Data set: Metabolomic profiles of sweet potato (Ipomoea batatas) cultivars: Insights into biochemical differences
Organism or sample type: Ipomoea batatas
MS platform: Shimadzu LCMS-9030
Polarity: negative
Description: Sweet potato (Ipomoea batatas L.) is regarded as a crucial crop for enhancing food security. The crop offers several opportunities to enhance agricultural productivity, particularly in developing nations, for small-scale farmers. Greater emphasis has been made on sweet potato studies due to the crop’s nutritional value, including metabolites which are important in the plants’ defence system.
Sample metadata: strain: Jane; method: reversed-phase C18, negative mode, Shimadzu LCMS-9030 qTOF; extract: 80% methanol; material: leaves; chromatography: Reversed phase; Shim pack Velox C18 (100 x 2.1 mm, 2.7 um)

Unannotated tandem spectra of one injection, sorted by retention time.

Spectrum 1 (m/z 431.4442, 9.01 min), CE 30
m/z;RA
117.0343;100
161.0238;14
135.0449;4
389.3071;4
117.1071;2

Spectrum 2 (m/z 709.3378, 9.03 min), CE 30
m/z;RA
349.2727;100
517.2961;77
193.0499;67
347.2579;39
192.0448;37
279.2298;28

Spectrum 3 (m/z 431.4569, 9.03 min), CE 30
m/z;RA
117.0342;100
161.0242;13
389.3054;7
431.4513;4
135.0447;3
117.1104;3

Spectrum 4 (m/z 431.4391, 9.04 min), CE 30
m/z;RA
117.0341;100
161.0241;13
135.0450;6
389.3066;4

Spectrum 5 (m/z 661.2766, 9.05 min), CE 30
m/z;RA
255.2318;100
171.0055;98
152.9952;86
661.2817;29
433.2341;27

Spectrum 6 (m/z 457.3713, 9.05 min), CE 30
m/z;RA
385.3140;100
457.3735;43
313.2568;16
367.3008;10
455.0975;5

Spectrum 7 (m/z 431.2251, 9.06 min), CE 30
m/z;RA
117.0341;100
161.0240;12
135.0450;6
389.3066;5
117.0024;2

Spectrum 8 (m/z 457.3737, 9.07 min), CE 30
m/z;RA
385.3143;100
457.3692;22
313.2577;11
307.6983;2

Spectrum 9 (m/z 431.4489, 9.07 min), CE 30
m/z;RA
117.0342;100
161.0242;14
135.0441;6
389.3072;3

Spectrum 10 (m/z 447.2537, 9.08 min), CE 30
m/z;RA
279.2334;100

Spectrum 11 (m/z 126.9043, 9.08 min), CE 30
m/z;RA
126.9060;100

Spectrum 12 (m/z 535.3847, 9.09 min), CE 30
m/z;RA
489.3829;100

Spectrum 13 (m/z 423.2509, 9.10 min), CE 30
m/z;RA
255.2329;100

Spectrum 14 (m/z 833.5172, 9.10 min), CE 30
m/z;RA
833.5214;100

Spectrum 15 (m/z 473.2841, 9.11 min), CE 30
m/z;RA
473.2839;100
457.2496;3

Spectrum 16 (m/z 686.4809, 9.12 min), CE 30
m/z;RA
280.2353;100
279.2336;85
255.2382;54
256.2346;35

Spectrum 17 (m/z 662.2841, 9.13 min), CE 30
m/z;RA
171.0055;100
255.2313;97
152.9954;53
256.2390;49

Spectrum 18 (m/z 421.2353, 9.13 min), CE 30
m/z;RA
185.0225;100

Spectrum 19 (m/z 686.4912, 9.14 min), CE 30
m/z;RA
279.2314;100
280.2350;85
256.2367;32

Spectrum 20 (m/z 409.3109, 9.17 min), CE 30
m/z;RA
409.3123;100
335.2365;5

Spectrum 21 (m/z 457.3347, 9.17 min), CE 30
m/z;RA
385.3147;100
457.3356;59
117.0340;45
313.2558;16
367.3046;8
295.2477;7
161.0261;7
189.0964;5

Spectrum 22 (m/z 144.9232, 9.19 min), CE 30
m/z;RA
100.9333;100

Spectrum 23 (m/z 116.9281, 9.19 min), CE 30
m/z;RA
100.9251;100

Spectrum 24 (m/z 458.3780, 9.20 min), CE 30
m/z;RA
386.3180;100
117.0343;60
118.0377;37
458.3769;29
385.3138;27

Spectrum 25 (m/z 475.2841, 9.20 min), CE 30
m/z;RA
307.2645;100

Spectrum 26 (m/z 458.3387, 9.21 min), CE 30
m/z;RA
458.3373;100
117.0344;79
386.3166;36
118.0372;27

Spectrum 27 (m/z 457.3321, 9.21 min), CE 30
m/z;RA
457.3336;100
385.3153;83
117.0338;58
313.2580;13
367.3057;8
161.0244;8
415.3215;6
331.2661;4

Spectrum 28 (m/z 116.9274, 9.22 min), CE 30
m/z;RA
100.9254;100

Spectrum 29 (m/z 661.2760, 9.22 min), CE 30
m/z;RA
255.2322;100
171.0062;93
152.9950;87
433.2367;28
661.2757;24

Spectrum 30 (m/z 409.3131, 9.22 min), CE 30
m/z;RA
409.3112;100

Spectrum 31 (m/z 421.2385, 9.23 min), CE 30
m/z;RA
185.0224;100

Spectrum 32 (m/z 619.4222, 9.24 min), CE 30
m/z;RA
203.1671;100

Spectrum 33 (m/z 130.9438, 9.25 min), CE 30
m/z;RA
100.9319;100

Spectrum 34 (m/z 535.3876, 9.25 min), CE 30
m/z;RA
489.3824;100

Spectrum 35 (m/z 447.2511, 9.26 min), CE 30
m/z;RA
279.2323;100

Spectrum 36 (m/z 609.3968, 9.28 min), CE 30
m/z;RA
299.4109;100

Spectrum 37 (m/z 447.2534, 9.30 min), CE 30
m/z;RA
279.2319;100

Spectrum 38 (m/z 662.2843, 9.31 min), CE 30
m/z;RA
171.0049;100
152.9952;77
256.2368;75
255.2341;52

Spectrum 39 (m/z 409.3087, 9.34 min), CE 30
m/z;RA
409.3120;100
152.9947;7

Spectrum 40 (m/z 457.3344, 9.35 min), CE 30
m/z;RA
385.3155;100
117.0340;41
457.3341;30
313.2564;20
367.3062;8
386.3540;5

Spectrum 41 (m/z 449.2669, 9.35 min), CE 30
m/z;RA
281.2484;100

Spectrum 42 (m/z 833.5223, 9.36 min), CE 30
m/z;RA
833.5178;100
241.0133;12

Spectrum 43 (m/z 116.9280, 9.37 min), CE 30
m/z;RA
100.9242;100

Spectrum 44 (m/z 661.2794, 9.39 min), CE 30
m/z;RA
255.2335;100
171.0061;98
152.9950;80
661.2786;46
433.2333;28
306.9980;19

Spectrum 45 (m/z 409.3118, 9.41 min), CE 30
m/z;RA
409.3111;100

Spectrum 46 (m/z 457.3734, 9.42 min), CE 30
m/z;RA
385.3146;100
457.3728;43
313.2571;20
117.0341;8
367.3059;7

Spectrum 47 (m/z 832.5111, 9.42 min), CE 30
m/z;RA
832.5051;100
556.6167;6

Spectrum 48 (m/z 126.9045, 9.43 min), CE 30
m/z;RA
126.9061;100

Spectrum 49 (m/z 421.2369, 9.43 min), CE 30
m/z;RA
181.7111;100

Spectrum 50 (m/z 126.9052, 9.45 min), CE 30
m/z;RA
126.9062;100

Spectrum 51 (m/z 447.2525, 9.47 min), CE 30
m/z;RA
279.2330;100

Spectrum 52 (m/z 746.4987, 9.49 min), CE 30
m/z;RA
710.5276;100

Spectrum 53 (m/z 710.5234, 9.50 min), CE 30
m/z;RA
710.5197;100

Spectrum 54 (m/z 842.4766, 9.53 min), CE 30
m/z;RA
130.9445;100
100.9322;28

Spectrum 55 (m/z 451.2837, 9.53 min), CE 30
m/z;RA
283.2653;100

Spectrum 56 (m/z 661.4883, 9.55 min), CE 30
m/z;RA
255.2327;100
152.9957;44
171.0063;31

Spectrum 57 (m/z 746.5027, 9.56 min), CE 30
m/z;RA
710.5233;100
408.4638;27
436.7629;22

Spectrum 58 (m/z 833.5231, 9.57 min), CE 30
m/z;RA
833.5194;100

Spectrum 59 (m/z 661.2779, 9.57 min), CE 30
m/z;RA
255.2331;100
171.0066;71
152.9958;58
433.2389;27
661.2777;20
116.9279;15

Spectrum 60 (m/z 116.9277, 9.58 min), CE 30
m/z;RA
100.9246;100
